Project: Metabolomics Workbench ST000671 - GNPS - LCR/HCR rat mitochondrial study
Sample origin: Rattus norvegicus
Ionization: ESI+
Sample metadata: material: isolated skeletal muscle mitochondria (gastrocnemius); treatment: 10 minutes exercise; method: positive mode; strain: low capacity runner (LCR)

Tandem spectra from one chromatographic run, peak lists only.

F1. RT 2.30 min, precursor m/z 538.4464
(83.090,0.01) | (100.111,0.14) | (183.100,0.03) | (538.443,1.00)

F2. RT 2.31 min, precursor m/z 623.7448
(97.075,0.03) | (100.110,0.05) | (121.062,0.05) | (133.083,0.13) | (321.237,0.08) | (328.200,0.03) | (374.744,0.12) | (606.406,0.22) | (623.744,1.00)

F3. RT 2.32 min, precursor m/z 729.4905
(87.048,0.02) | (89.058,0.01) | (133.085,0.05) | (165.090,0.01) | (177.118,0.01) | (283.205,0.03) | (319.225,0.02) | (371.248,0.02) | (389.270,0.02) | (459.276,0.01) | (488.357,0.06) | (515.358,0.01) | (564.357,0.06) | (591.394,0.02) | (609.406,0.02) | (646.441,0.02) | (647.440,0.02) | (653.412,0.02) | (664.467,0.03) | (708.504,0.02) | (727.182,0.02) | (729.492,1.00)

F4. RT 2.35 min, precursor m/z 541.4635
(59.063,0.18) | (89.059,0.26) | (102.126,0.06) | (133.084,0.43) | (134.088,0.10) | (177.110,0.16) | (239.141,0.03) | (239.158,0.03) | (284.184,0.05) | (309.188,0.05) | (327.201,0.85) | (328.203,1.00) | (524.386,0.05) | (524.422,0.36)

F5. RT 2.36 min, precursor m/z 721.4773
(87.046,0.04) | (133.089,0.12) | (147.083,0.03) | (221.143,0.27) | (321.245,0.06) | (353.204,0.02) | (397.242,0.10) | (591.376,0.03) | (592.357,0.06) | (592.398,0.06) | (648.456,0.09) | (704.497,0.32) | (704.523,0.10) | (721.479,1.00)

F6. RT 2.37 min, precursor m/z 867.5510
(87.055,0.01) | (133.085,0.03) | (177.114,0.02) | (209.124,0.02) | (219.128,0.02) | (221.136,0.01) | (277.205,0.01) | (303.229,0.01) | (643.414,0.01) | (831.468,0.01) | (849.486,0.04) | (849.506,0.03) | (850.589,0.06) | (850.653,0.01) | (867.552,1.00)

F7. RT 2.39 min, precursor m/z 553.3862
(57.072,0.04) | (89.058,0.04) | (133.080,0.08) | (133.092,0.03) | (177.111,0.04) | (488.832,0.06) | (536.350,0.03) | (544.873,0.25) | (544.909,0.10) | (553.390,1.00)

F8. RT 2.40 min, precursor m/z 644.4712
(177.113,0.05) | (234.190,0.03) | (459.254,0.07) | (515.353,0.17) | (644.480,1.00)

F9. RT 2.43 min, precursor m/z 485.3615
(89.060,0.22) | (133.085,0.12) | (239.148,0.12) | (271.150,0.09) | (327.205,0.14) | (403.199,0.05) | (476.856,0.49) | (485.360,1.00)

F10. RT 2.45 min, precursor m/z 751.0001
(133.085,0.03) | (147.080,0.02) | (175.106,0.01) | (177.109,0.02) | (233.101,0.01) | (233.192,0.02) | (235.127,0.01) | (247.204,0.02) | (277.217,0.03) | (303.247,0.01) | (321.244,0.02) | (352.731,0.01) | (397.262,0.02) | (459.283,0.01) | (487.294,0.03) | (520.341,0.02) | (555.347,0.01) | (603.400,0.01) | (741.984,0.02) | (742.484,0.04) | (748.593,0.02) | (750.999,1.00)

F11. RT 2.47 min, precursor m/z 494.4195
(55.056,0.01) | (83.086,0.02) | (100.113,0.20) | (494.418,1.00)

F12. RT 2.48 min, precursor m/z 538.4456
(83.086,0.02) | (100.112,0.15) | (439.337,0.01) | (538.445,1.00)

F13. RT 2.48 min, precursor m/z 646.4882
(89.060,0.01) | (121.063,0.01) | (133.084,0.03) | (147.079,0.01) | (165.088,0.01) | (177.113,0.03) | (221.134,0.01) | (233.190,0.01) | (235.169,0.02) | (277.216,0.01) | (279.192,0.01) | (291.232,0.01) | (347.291,0.03) | (447.256,0.05) | (503.321,0.01) | (517.335,0.10) | (559.381,0.07) | (573.395,0.03) | (610.316,0.01) | (629.458,0.20) | (644.420,0.01) | (646.487,1.00)

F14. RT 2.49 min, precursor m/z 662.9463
(57.077,0.04) | (87.043,0.01) | (89.061,0.02) | (121.066,0.01) | (133.083,0.08) | (177.116,0.04) | (194.127,0.05) | (227.131,0.02) | (247.207,0.01) | (363.186,0.01) | (383.306,0.03) | (488.364,0.01) | (497.820,0.04) | (503.318,0.04) | (507.325,0.01) | (520.343,0.04) | (532.382,0.02) | (564.371,0.06) | (576.422,0.08) | (651.387,0.02) | (654.438,0.02) | (662.949,1.00)

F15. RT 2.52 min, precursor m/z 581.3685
(141.074,0.02) | (147.117,0.01) | (177.108,0.01) | (227.050,0.01) | (239.042,0.01) | (337.023,0.13) | (393.079,0.04) | (393.090,0.02) | (469.107,0.03) | (525.181,0.23) | (581.365,1.00)

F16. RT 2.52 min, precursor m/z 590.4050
(57.072,0.13) | (59.063,0.49) | (88.113,0.27) | (89.062,0.16) | (119.082,0.05) | (119.090,0.18) | (133.084,0.07) | (159.121,0.05) | (161.095,0.11) | (175.095,0.11) | (177.083,0.06) | (403.220,0.25) | (426.197,0.17) | (444.323,0.62) | (519.865,0.19) | (531.265,0.38) | (532.383,0.43) | (541.363,0.10) | (555.358,0.39) | (573.353,0.20) | (573.407,1.00) | (583.402,0.30)

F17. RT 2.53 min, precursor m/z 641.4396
(89.060,0.03) | (135.082,0.03) | (177.112,0.03) | (233.190,0.06) | (239.145,0.03) | (247.206,0.05) | (277.217,0.07) | (301.220,0.03) | (321.238,0.04) | (345.241,0.03) | (444.330,0.07) | (515.367,0.03) | (532.372,0.03) | (559.382,0.05) | (581.234,0.07) | (584.231,0.06) | (585.252,0.06) | (591.398,0.04) | (592.894,0.05) | (609.395,0.03) | (620.435,0.03) | (641.439,1.00)

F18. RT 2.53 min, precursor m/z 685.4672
(89.059,0.01) | (121.059,0.03) | (133.085,0.03) | (165.085,0.02) | (177.105,0.02) | (177.119,0.02) | (207.100,0.03) | (235.134,0.01) | (277.143,0.06) | (278.220,0.03) | (407.273,0.03) | (471.324,0.03) | (592.911,0.03) | (603.389,0.05) | (603.415,0.01) | (620.434,0.12) | (644.320,0.02) | (664.462,0.02) | (671.409,0.01) | (682.370,0.01) | (685.462,1.00)

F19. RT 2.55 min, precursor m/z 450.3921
(100.113,0.58) | (433.221,0.07) | (450.397,1.00)

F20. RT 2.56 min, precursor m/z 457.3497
(89.062,0.03) | (121.065,0.15) | (165.090,0.05) | (227.129,0.05) | (271.155,0.64) | (272.157,0.97) | (272.179,0.09) | (327.213,0.29) | (328.216,0.45) | (383.264,0.16) | (383.288,0.21) | (384.282,1.00) | (384.311,0.07) | (439.325,0.08) | (439.346,0.08) | (440.345,0.74)

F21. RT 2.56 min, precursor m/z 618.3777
(88.078,0.03) | (88.115,0.18) | (88.125,0.04) | (133.085,0.04) | (165.096,0.04) | (263.130,0.05) | (315.177,0.06) | (379.232,0.02) | (397.214,0.09) | (453.791,0.02) | (475.810,0.12) | (477.366,0.05) | (488.345,0.10) | (531.278,0.23) | (531.307,0.13) | (618.373,1.00)

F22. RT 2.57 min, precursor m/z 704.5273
(89.060,0.01) | (113.129,0.01) | (133.085,0.01) | (177.110,0.02) | (205.159,0.01) | (209.116,0.02) | (317.278,0.02) | (387.319,0.01) | (491.288,0.03) | (547.338,0.01) | (631.442,0.01) | (637.308,0.01) | (644.317,0.20) | (662.320,0.01) | (687.500,0.14) | (704.526,1.00)

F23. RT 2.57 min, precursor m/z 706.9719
(57.073,0.02) | (131.065,0.03) | (133.085,0.04) | (149.098,0.02) | (177.117,0.02) | (221.144,0.02) | (233.189,0.04) | (235.133,0.02) | (247.204,0.07) | (259.198,0.02) | (277.217,0.05) | (303.220,0.02) | (352.734,0.02) | (374.741,0.02) | (388.247,0.03) | (427.303,0.02) | (443.264,0.09) | (511.315,0.02) | (661.432,0.03) | (689.522,0.02) | (697.964,0.03) | (706.975,1.00)

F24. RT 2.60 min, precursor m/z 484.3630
(121.062,0.04) | (271.150,0.15) | (299.165,0.15) | (383.283,0.03) | (484.359,1.00)

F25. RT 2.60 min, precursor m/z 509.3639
(449.243,1.00) | (500.850,0.42) | (500.864,0.63) | (509.365,0.64)

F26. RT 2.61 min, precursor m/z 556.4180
(95.089,0.01) | (113.096,0.15) | (157.118,0.01) | (165.091,0.01) | (315.177,0.06) | (427.308,0.29) | (556.425,1.00)

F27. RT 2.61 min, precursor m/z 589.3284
(59.063,0.16) | (87.043,0.01) | (133.097,0.01) | (177.115,0.01) | (277.207,0.02) | (404.241,0.05) | (425.197,0.04) | (515.341,0.03) | (572.428,0.19) | (587.436,0.03) | (589.327,1.00)

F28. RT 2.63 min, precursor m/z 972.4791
(525.180,0.03) | (581.243,0.17) | (637.306,1.00) | (638.306,0.04) | (654.332,0.22) | (655.337,0.02) | (972.474,0.16)

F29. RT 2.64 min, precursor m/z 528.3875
(73.031,0.01) | (89.062,0.01) | (121.066,0.02) | (133.087,0.02) | (147.083,0.01) | (165.091,0.03) | (189.165,0.01) | (209.119,0.02) | (221.150,0.01) | (227.119,0.01) | (253.140,0.01) | (265.177,0.01) | (277.218,0.01) | (315.179,0.20) | (343.172,0.01) | (371.244,0.11) | (399.238,0.02) | (427.305,0.08) | (455.295,0.01) | (455.318,0.01) | (528.388,1.00)

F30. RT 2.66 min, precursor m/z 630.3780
(100.114,0.10) | (119.086,0.12) | (133.063,0.04) | (135.081,0.01) | (157.102,0.01) | (175.097,0.01) | (235.149,0.01) | (237.165,0.01) | (243.099,0.01) | (263.127,0.05) | (277.114,0.01) | (279.124,0.01) | (307.119,0.03) | (359.204,0.01) | (395.183,0.01) | (397.202,0.07) | (411.181,0.05) | (471.319,0.02) | (531.273,0.65) | (630.376,1.00)

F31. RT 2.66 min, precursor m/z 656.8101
(337.025,0.02) | (338.022,0.01) | (339.030,0.02) | (393.082,0.01) | (394.088,0.02) | (395.088,0.02) | (470.120,0.02) | (471.124,0.02) | (525.175,0.02) | (526.183,0.05) | (527.183,0.08) | (581.240,0.05) | (582.246,0.09) | (583.247,0.40) | (637.303,0.07) | (638.310,0.03) | (639.309,1.00) | (640.308,0.04) | (654.339,0.01) | (656.807,0.02)

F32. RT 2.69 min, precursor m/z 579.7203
(57.068,0.07) | (89.059,0.03) | (133.086,0.14) | (134.090,0.07) | (233.189,0.51) | (255.162,0.05) | (265.140,0.05) | (305.250,0.21) | (309.211,1.00) | (321.248,0.16) | (450.280,0.10) | (562.398,0.50) | (579.721,0.62)

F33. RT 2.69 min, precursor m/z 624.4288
(89.060,0.02) | (121.063,0.02) | (131.069,0.03) | (133.088,0.05) | (165.098,0.04) | (177.116,0.05) | (233.195,0.06) | (263.160,0.04) | (277.214,0.11) | (541.357,0.02) | (559.859,0.07) | (581.030,0.07) | (615.910,0.07) | (624.426,1.00)

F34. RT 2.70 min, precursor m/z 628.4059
(88.116,0.02) | (133.085,0.01) | (277.211,0.02) | (623.458,0.05) | (628.402,1.00)

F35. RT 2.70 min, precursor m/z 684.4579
(133.088,0.05) | (175.098,0.01) | (177.112,0.02) | (191.106,0.02) | (233.189,0.02) | (265.162,0.03) | (277.216,0.06) | (303.232,0.03) | (308.702,0.03) | (352.738,0.02) | (371.226,0.02) | (374.750,0.02) | (379.253,0.03) | (511.328,0.03) | (639.302,0.04) | (643.307,0.02) | (643.326,0.04) | (661.393,0.03) | (675.951,0.08) | (676.468,0.04) | (678.431,0.01) | (684.459,1.00)

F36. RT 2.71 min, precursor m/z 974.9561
(581.248,0.58) | (637.296,1.00) | (637.325,0.61) | (638.303,0.26) | (654.323,0.09) | (659.290,0.88) | (659.312,0.27) | (974.958,0.65)

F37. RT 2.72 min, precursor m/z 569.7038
(59.065,0.03) | (100.112,0.06) | (121.063,0.07) | (133.086,0.03) | (165.095,0.02) | (191.109,0.05) | (233.188,0.09) | (271.150,0.23) | (272.162,0.04) | (277.216,0.20) | (278.215,0.13) | (509.174,0.03) | (552.397,0.08) | (552.432,0.14) | (569.706,1.00)

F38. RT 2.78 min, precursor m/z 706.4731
(89.061,0.02) | (133.085,0.04) | (147.077,0.01) | (175.095,0.02) | (177.112,0.04) | (209.116,0.02) | (219.123,0.02) | (221.141,0.02) | (233.189,0.02) | (277.213,0.02) | (277.227,0.02) | (374.741,0.01) | (396.775,0.02) | (503.302,0.02) | (555.359,0.02) | (590.392,0.02) | (591.400,0.03) | (641.900,0.03) | (678.428,0.03) | (689.515,0.05) | (697.966,0.07) | (706.475,1.00)

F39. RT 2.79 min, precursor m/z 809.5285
(89.064,0.24) | (121.063,0.17) | (133.087,0.26) | (177.120,0.13) | (209.116,0.56) | (233.186,0.46) | (233.199,0.15) | (277.216,1.00) | (752.530,0.41) | (801.009,0.71)

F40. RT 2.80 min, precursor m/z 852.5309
(133.082,0.01) | (161.090,0.01) | (165.090,0.01) | (177.118,0.01) | (184.075,0.01) | (209.116,0.01) | (233.190,0.01) | (277.216,0.02) | (633.150,0.02) | (835.274,0.01) | (835.606,0.02) | (852.529,1.00)

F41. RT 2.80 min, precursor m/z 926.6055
(133.086,0.02) | (219.125,0.01) | (233.183,0.01) | (233.194,0.02) | (277.207,0.03) | (319.217,0.02) | (321.237,0.01) | (873.570,0.02) | (926.604,1.00)

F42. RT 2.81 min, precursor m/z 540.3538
(88.115,0.04) | (277.215,0.13) | (303.236,0.09) | (522.346,0.12) | (540.353,1.00)

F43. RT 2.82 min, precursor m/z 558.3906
(57.072,0.02) | (89.059,0.04) | (121.067,0.02) | (165.094,0.03) | (177.112,0.02) | (209.116,0.05) | (247.206,0.04) | (277.209,0.10) | (321.250,0.08) | (347.290,0.05) | (401.250,0.03) | (415.259,0.15) | (429.293,0.04) | (437.745,0.01) | (485.339,0.04) | (493.811,0.13) | (541.254,0.04) | (541.276,0.05) | (541.379,0.03) | (541.406,0.26) | (558.392,1.00)

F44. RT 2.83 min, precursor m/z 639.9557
(89.067,0.06) | (131.068,0.02) | (133.081,0.02) | (266.161,0.03) | (277.223,0.14) | (321.242,0.11) | (389.343,0.12) | (411.780,0.13) | (473.271,0.05) | (477.409,0.09) | (548.356,0.20) | (574.860,0.15) | (574.883,0.15) | (631.918,0.16) | (639.952,1.00)

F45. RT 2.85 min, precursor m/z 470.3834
(88.117,0.01) | (121.065,0.09) | (133.084,0.05) | (165.093,0.16) | (183.113,0.06) | (221.158,0.05) | (271.152,0.48) | (327.214,0.27) | (341.233,0.29) | (383.283,0.21) | (383.295,0.12) | (397.297,0.06) | (453.349,0.07) | (453.362,0.24) | (470.384,1.00)

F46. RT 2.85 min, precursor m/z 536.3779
(57.071,0.12) | (89.056,0.02) | (121.064,0.09) | (133.084,0.02) | (133.094,0.04) | (135.079,0.04) | (147.081,0.06) | (177.111,0.01) | (177.119,0.04) | (233.187,0.12) | (234.196,0.03) | (259.210,0.07) | (277.207,0.20) | (281.049,0.04) | (415.736,0.22) | (471.807,0.28) | (519.364,0.05) | (536.373,1.00)

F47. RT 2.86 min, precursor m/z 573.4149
(57.072,0.02) | (89.060,0.02) | (121.064,0.02) | (131.072,0.01) | (133.085,0.04) | (209.120,0.02) | (259.202,0.01) | (277.216,0.02) | (359.200,0.02) | (360.214,0.05) | (362.305,0.01) | (389.342,0.01) | (416.270,0.02) | (443.311,0.01) | (444.307,0.02) | (452.781,0.06) | (508.841,0.13) | (509.335,0.01) | (556.427,0.10) | (564.890,0.04) | (564.911,0.03) | (573.418,1.00)

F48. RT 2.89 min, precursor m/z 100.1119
(53.042,0.07) | (55.058,1.00) | (58.071,0.01) | (83.087,0.77) | (100.115,0.99)

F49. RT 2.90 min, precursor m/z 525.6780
(133.082,0.05) | (227.130,0.14) | (396.248,0.46) | (525.678,1.00)

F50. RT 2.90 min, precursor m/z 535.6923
(121.061,0.07) | (131.068,0.07) | (133.086,0.24) | (177.126,0.08) | (233.190,0.25) | (278.217,0.10) | (280.225,0.15) | (518.369,0.75) | (518.398,0.20) | (535.695,1.00)

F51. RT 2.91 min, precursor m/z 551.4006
(57.072,0.04) | (87.046,0.02) | (89.066,0.01) | (121.064,0.03) | (131.070,0.01) | (133.084,0.04) | (175.099,0.01) | (191.078,0.01) | (233.191,0.05) | (234.192,0.02) | (243.149,0.01) | (277.213,0.06) | (278.222,0.02) | (297.171,0.01) | (309.203,0.02) | (397.246,0.03) | (430.761,0.11) | (486.831,0.21) | (487.314,0.03) | (534.277,0.03) | (542.890,0.05) | (551.402,1.00)

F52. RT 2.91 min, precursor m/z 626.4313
(57.073,0.11) | (88.114,1.00) | (133.081,0.17) | (135.084,0.08) | (277.214,0.12) | (561.330,0.51) | (617.380,0.71)

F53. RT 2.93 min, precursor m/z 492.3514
(371.702,0.02) | (371.716,0.04) | (427.771,0.14) | (433.267,0.12) | (492.354,1.00)

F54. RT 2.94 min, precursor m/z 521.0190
(113.133,0.23) | (133.083,0.06) | (277.209,0.55) | (408.750,0.11) | (521.015,1.00) | (521.026,0.12)

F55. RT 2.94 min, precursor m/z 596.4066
(57.071,0.02) | (89.059,0.07) | (103.041,0.03) | (121.066,0.07) | (175.094,0.03) | (177.107,0.08) | (219.121,0.01) | (233.192,0.15) | (247.208,0.01) | (277.211,0.12) | (283.167,0.05) | (283.181,0.04) | (303.222,0.06) | (374.742,0.15) | (396.769,0.02) | (497.358,0.02) | (504.261,0.04) | (531.818,0.02) | (531.836,0.06) | (587.882,0.16) | (587.910,0.14) | (596.407,1.00)

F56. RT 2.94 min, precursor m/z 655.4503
(57.073,0.01) | (87.045,0.01) | (133.083,0.06) | (233.196,0.03) | (337.021,0.01) | (491.280,0.02) | (526.181,0.10) | (581.232,0.07) | (582.247,0.38) | (620.297,0.02) | (638.311,1.00) | (646.947,0.05)

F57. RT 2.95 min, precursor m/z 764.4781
(121.064,0.01) | (147.080,0.01) | (149.096,0.01) | (165.085,0.01) | (175.100,0.02) | (191.093,0.01) | (211.132,0.01) | (233.188,0.01) | (255.160,0.01) | (275.242,0.02) | (277.219,0.04) | (278.206,0.02) | (321.239,0.01) | (403.746,0.01) | (564.823,0.01) | (616.158,0.01) | (635.437,0.03) | (704.273,0.01) | (746.546,0.01) | (747.551,0.04) | (762.100,0.02) | (764.476,1.00)

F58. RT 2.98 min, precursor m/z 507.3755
(57.073,0.08) | (87.043,0.01) | (89.059,0.01) | (102.068,0.01) | (121.062,0.02) | (121.071,0.01) | (133.089,0.06) | (135.081,0.01) | (177.114,0.04) | (177.133,0.01) | (193.118,0.02) | (277.199,0.02) | (277.217,0.02) | (299.195,0.02) | (378.220,0.03) | (386.739,0.03) | (386.751,0.03) | (442.800,0.35) | (443.298,0.02) | (498.861,0.14) | (499.372,0.03) | (507.378,1.00)

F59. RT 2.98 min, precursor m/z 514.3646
(57.073,0.06) | (100.109,0.04) | (100.115,0.04) | (121.062,0.04) | (121.071,0.01) | (393.729,0.07) | (449.790,0.32) | (505.847,0.16) | (514.365,1.00)

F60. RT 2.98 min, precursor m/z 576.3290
(89.063,0.05) | (119.084,0.16) | (121.068,0.06) | (133.066,0.03) | (133.086,0.15) | (147.083,0.08) | (177.113,0.08) | (177.128,0.06) | (209.121,0.03) | (217.127,0.05) | (233.188,0.12) | (243.099,0.08) | (263.126,0.08) | (277.214,0.25) | (321.240,0.06) | (397.206,0.08) | (403.235,0.05) | (411.183,0.04) | (447.257,0.16) | (531.277,0.70) | (559.385,1.00) | (576.324,0.20)
